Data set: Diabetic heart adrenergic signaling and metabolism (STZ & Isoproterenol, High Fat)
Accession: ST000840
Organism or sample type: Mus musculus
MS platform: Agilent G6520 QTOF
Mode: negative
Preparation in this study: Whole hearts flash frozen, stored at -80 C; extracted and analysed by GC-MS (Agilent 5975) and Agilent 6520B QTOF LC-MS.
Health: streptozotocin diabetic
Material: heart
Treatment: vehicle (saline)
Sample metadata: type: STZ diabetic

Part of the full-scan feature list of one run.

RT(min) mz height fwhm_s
4.08 261.210 2.5e3 17
4.08 826.500 2.0e3 32
4.08 491.289 1.9e3 17
4.08 373.219 1.8e3 19
4.08 347.210 1.7e3 11
4.08 800.526 1.3e3 24
4.08 657.555 1.3e3 22
4.10 784.465 4.5e3 21
4.10 822.536 4.2e3 33
4.10 750.516 2.8e3 24
4.10 788.510 1.7e3 30
4.10 1082.742 1.7e3 18
4.10 1058.741 1.7e3 15
4.10 597.405 1.4e3 11
4.10 778.511 1.3e3 14
4.12 457.263 3.0e3 13
4.12 824.516 2.0e3 30
4.13 161.036 4.1e3 36
4.13 557.433 2.8e3 8
4.13 1106.742 2.1e3 15
4.13 685.371 2.0e3 24
4.13 333.194 1.5e3 9
4.15 946.600 3.0e3 26
4.15 369.101 2.5e3 62
4.15 848.524 2.1e3 34
4.15 743.451 1.5e3 13
4.15 1198.180 1.4e3 8
4.15 794.503 1.4e3 16
4.17 850.525 2.6e3 47
4.17 101.018 2.2e3 43
4.17 273.173 2.0e3 9
4.17 237.209 1.4e3 6
4.17 1036.759 1.4e3 7
4.17 872.549 1.4e3 27
4.18 876.540 1.9e3 32
4.18 844.515 1.1e3 7
4.18 433.262 9.9e2 5
4.20 945.601 4.6e3 28
4.20 174.021 1.9e3 31
4.20 298.131 1.2e3 8
4.20 219.030 1.1e3 16
4.20 893.536 1.0e3 14
4.20 431.245 8.6e2 6
4.20 394.275 8.5e2 5
4.22 85.024 3.7e3 73
4.22 351.310 2.8e3 20
4.22 467.299 2.3e3 9
4.22 777.506 1.1e3 8
4.22 347.239 9.5e2 9
4.22 125.016 8.7e2 18
4.22 1174.179 8.6e2 7
4.23 205.185 3.3e3 9
4.23 218.023 2.3e3 67
4.23 661.370 1.5e3 7
4.23 210.063 1.3e3 17
4.23 195.128 1.1e3 10
4.23 128.060 1.1e3 29
4.23 995.564 1.0e3 10
4.23 1172.166 8.2e2 9
4.25 239.119 2.1e3 6
4.25 325.294 2.0e3 16
4.26 239.188 4.2e3 12
4.26 271.102 3.8e3 9
4.26 852.523 1.7e3 15
4.28 345.227 4.0e3 24
4.28 524.257 1.4e3 41
4.28 203.169 1.3e3 14
4.28 535.283 9.5e2 16
4.28 898.470 9.3e2 7
4.28 711.914 8.2e2 26
4.30 557.265 3.4e3 17
4.30 291.182 2.9e3 12
4.30 283.014 1.7e3 15
4.30 313.207 1.2e3 12
4.30 208.059 8.8e2 15
4.31 95.007 2.3e3 66
4.31 248.160 1.2e3 9
4.31 959.936 1.1e3 13
4.31 898.597 9.9e2 29
4.31 425.046 9.1e2 10
4.31 812.512 8.7e2 18
4.33 297.126 4.0e3 33
4.33 271.214 2.7e3 10
4.33 198.063 2.7e3 28
4.33 237.174 1.5e3 9
4.33 167.021 1.3e3 37
4.35 146.073 1.9e3 35
4.35 746.474 1.3e3 25
4.35 114.021 1.1e3 15
4.35 640.512 8.3e2 12
4.36 600.211 1.5e3 63
4.36 959.942 1.2e3 151
4.36 325.205 1.0e3 11
4.36 168.017 1.0e3 14
4.38 511.283 4.4e3 20
4.38 465.128 1.5e3 27
4.38 359.102 1.0e3 28
4.38 547.148 1.0e3 18
4.38 276.113 9.2e2 6
4.38 361.217 9.0e2 10
4.38 286.087 8.8e2 22
4.40 255.121 3.2e3 17
4.40 1037.038 2.0e3 39
4.40 156.055 2.0e3 35
4.40 609.351 1.2e3 29
4.40 780.520 8.5e2 24
4.41 269.203 4.7e3 6
4.41 123.999 3.8e3 37
4.41 599.209 2.9e3 62
4.41 531.252 1.9e3 17
4.41 573.375 1.3e3 24
4.41 632.468 1.2e3 21
4.41 743.458 1.2e3 15
4.41 212.064 1.1e3 7
4.41 190.976 1.1e3 7
4.41 533.266 9.8e2 14
4.41 635.187 8.5e2 33
4.43 189.997 2.6e3 5
4.43 223.977 1.9e3 25
4.43 797.503 9.4e2 32
4.43 601.210 8.8e2 52
4.45 317.197 4.2e3 16
4.45 233.142 2.2e3 11
4.45 407.138 1.8e3 32
4.45 479.154 1.1e3 99
4.45 682.569 1.1e3 14
4.45 189.153 9.4e2 13
4.46 211.069 2.3e3 96
4.46 359.205 2.0e3 21
4.46 555.137 1.7e3 22
4.46 897.602 1.5e3 29
4.46 214.177 1.0e3 18
4.46 367.328 1.0e3 9
4.46 679.515 8.2e2 28
4.48 406.140 4.0e3 51
4.48 959.587 2.7e3 22
4.48 145.995 1.8e3 5
4.48 93.028 1.6e3 50
4.48 321.227 1.4e3 11
4.48 554.140 1.0e3 18
4.48 289.050 8.1e2 13
4.50 359.209 1.8e3 9
4.50 680.585 8.9e2 18
4.51 366.329 2.3e3 20
4.51 224.052 1.2e3 14
4.51 442.119 9.8e2 30
4.51 367.334 9.4e2 9
4.51 175.138 8.1e2 20
4.53 818.499 3.9e3 61
4.53 283.017 1.6e3 58
4.53 318.202 1.1e3 21
4.53 777.507 9.1e2 13
4.55 299.187 4.4e3 13
4.55 285.088 2.7e3 92
4.55 299.238 2.2e3 16
4.55 319.065 1.2e3 23
4.55 824.513 1.1e3 31
4.56 443.112 1.3e3 89
4.58 269.114 3.8e3 25
4.60 265.167 2.7e3 18
4.60 203.984 1.1e3 52
4.60 357.031 8.7e2 57
4.60 851.530 8.3e2 8
4.61 309.195 2.1e3 7
4.63 409.288 1.4e3 18
4.63 922.597 1.2e3 46
4.63 913.598 1.1e3 41
4.63 344.119 1.0e3 12
4.65 168.013 1.6e3 33
4.65 874.463 9.2e2 8
4.66 221.143 3.7e3 19
4.66 211.157 1.4e3 24
4.66 848.540 1.0e3 11
4.66 391.337 8.4e2 15
4.68 793.483 3.2e3 27
4.70 407.273 2.3e3 15
4.70 921.598 2.0e3 43
4.70 365.222 1.2e3 14
4.70 642.531 1.1e3 67
4.70 319.210 9.7e2 6
4.71 777.497 1.1e3 27
4.71 657.549 1.1e3 39
4.71 375.190 8.8e2 6
4.71 359.108 8.6e2 6
4.73 570.443 1.6e3 57
4.75 912.594 3.1e3 49
4.75 901.465 8.5e2 10
4.76 190.007 3.5e3 78
4.76 112.979 1.6e3 12
4.76 309.188 1.5e3 16
4.76 198.147 1.2e3 16
4.76 452.117 1.0e3 48
4.78 153.012 2.4e3 11
4.80 165.065 3.7e3 25
4.80 288.068 1.2e3 21
4.80 245.967 8.2e2 49
4.81 341.059 2.8e3 60
4.81 1033.952 1.0e3 16
4.81 602.460 9.1e2 30
4.81 937.973 8.7e2 29
